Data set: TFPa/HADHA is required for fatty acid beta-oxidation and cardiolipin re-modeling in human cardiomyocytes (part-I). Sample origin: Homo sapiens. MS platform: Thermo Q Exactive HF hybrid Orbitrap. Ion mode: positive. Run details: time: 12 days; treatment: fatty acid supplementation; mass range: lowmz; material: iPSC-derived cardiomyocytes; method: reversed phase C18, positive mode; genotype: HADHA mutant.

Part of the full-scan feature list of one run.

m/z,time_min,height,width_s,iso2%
130.1612,5.04,2.7e5,7,-
758.6339,5.05,1.1e6,2,-
736.5274,5.05,7.5e5,2,-
762.5797,5.05,6.8e5,2,-
822.6007,5.05,6.0e5,2,-
672.4959,5.05,4.3e5,5,-
930.6060,5.05,3.9e5,2,-
889.5800,5.06,2.7e6,4,16
191.6315,5.06,1.6e6,4,-
191.8820,5.06,7.7e5,4,-
625.5182,5.06,6.4e5,4,-
341.3052,5.06,5.9e5,2,-
777.5632,5.06,2.5e5,3,-
232.1194,5.06,9.1e5,2,-
160.0227,5.06,2.4e5,3,-
219.0475,5.07,5.8e5,2,-
778.5645,5.07,4.3e5,4,-
214.0776,5.08,9.4e5,17,-
339.2894,5.08,4.1e5,6,-
159.0110,5.08,6.7e5,6,-
139.1229,5.08,2.4e5,5,-
191.6366,5.09,1.7e6,4,-
191.8870,5.09,8.4e5,4,-
186.6393,5.09,3.6e5,4,-
192.1465,5.09,2.8e5,4,-
191.6453,5.10,2.6e6,4,-
191.8906,5.10,2.3e6,4,-
770.5864,5.10,1.9e6,3,-
191.8962,5.10,1.4e6,4,-
758.4005,5.10,3.8e5,4,-
790.6734,5.10,2.8e5,4,-
187.1288,5.10,2.5e5,3,-
186.6435,5.10,2.3e5,4,-
135.0837,5.11,4.8e5,2,-
445.3672,5.12,2.3e6,4,-
794.5600,5.12,1.0e6,5,-
797.5508,5.12,9.9e5,3,-
699.5157,5.12,5.4e5,3,-
719.5330,5.12,4.4e5,3,-
304.2129,5.12,8.9e5,5,-
772.5483,5.12,7.0e5,4,-
873.5837,5.12,5.6e5,3,-
862.6224,5.13,6.3e5,2,-
790.5524,5.13,4.6e5,5,-
300.1445,5.13,4.2e5,7,-
613.5556,5.13,4.0e5,2,-
130.1620,5.13,2.5e5,3,-
165.0910,5.13,2.3e6,3,-
366.2638,5.13,1.5e6,10,-
836.5406,5.13,1.0e6,4,-
720.5814,5.13,8.8e5,2,-
380.2793,5.13,6.6e5,3,-
203.6364,5.13,3.8e5,3,-
776.5471,5.14,2.3e6,5,-
198.1438,5.14,2.2e6,3,-
1052.7093,5.14,2.0e6,3,34
198.1497,5.14,1.3e6,4,-
517.4851,5.14,1.2e6,3,-
698.5121,5.14,1.1e6,4,-
198.3947,5.14,1.0e6,4,-
478.3890,5.14,7.8e5,7,-
531.5010,5.14,6.9e5,1,-
736.5848,5.14,6.2e5,4,-
736.5282,5.14,6.0e5,1,-
236.1675,5.14,5.7e5,3,-
170.0964,5.14,4.7e5,3,-
773.5520,5.14,4.0e5,4,-
704.5786,5.14,2.4e5,4,-
202.6464,5.15,1.9e6,3,-
202.8972,5.15,8.7e5,4,-
156.1131,5.15,7.0e5,8,-
198.4004,5.15,6.3e5,3,-
144.1746,5.15,5.7e5,11,-
191.0702,5.15,5.0e5,3,-
202.9031,5.15,5.3e5,4,-
765.5236,5.15,4.0e5,3,-
185.6315,5.15,3.7e5,3,-
367.2672,5.16,4.9e5,4,-
214.0741,5.16,4.0e5,5,-
279.1501,5.16,2.7e5,9,-
185.6360,5.16,2.7e5,2,-
216.0957,5.17,7.7e5,2,-
124.0869,5.17,3.3e5,16,-
325.2203,5.17,3.3e5,5,-
832.5821,5.17,2.4e6,4,-
822.6000,5.17,1.6e6,5,-
192.3948,5.17,1.0e6,4,-
185.6401,5.17,9.6e5,4,-
764.5201,5.17,8.0e5,4,-
192.4004,5.17,6.2e5,4,-
790.5728,5.18,2.5e6,3,-
192.1438,5.18,2.0e6,4,-
192.1495,5.18,1.3e6,4,-
605.3152,5.18,1.3e6,4,-
764.5561,5.19,1.1e6,3,-
185.6453,5.19,5.1e5,4,-
301.1410,5.19,4.7e5,4,-
228.1049,5.19,3.7e5,3,-
125.1073,5.19,3.0e5,2,-
129.1021,5.19,4.6e5,5,-
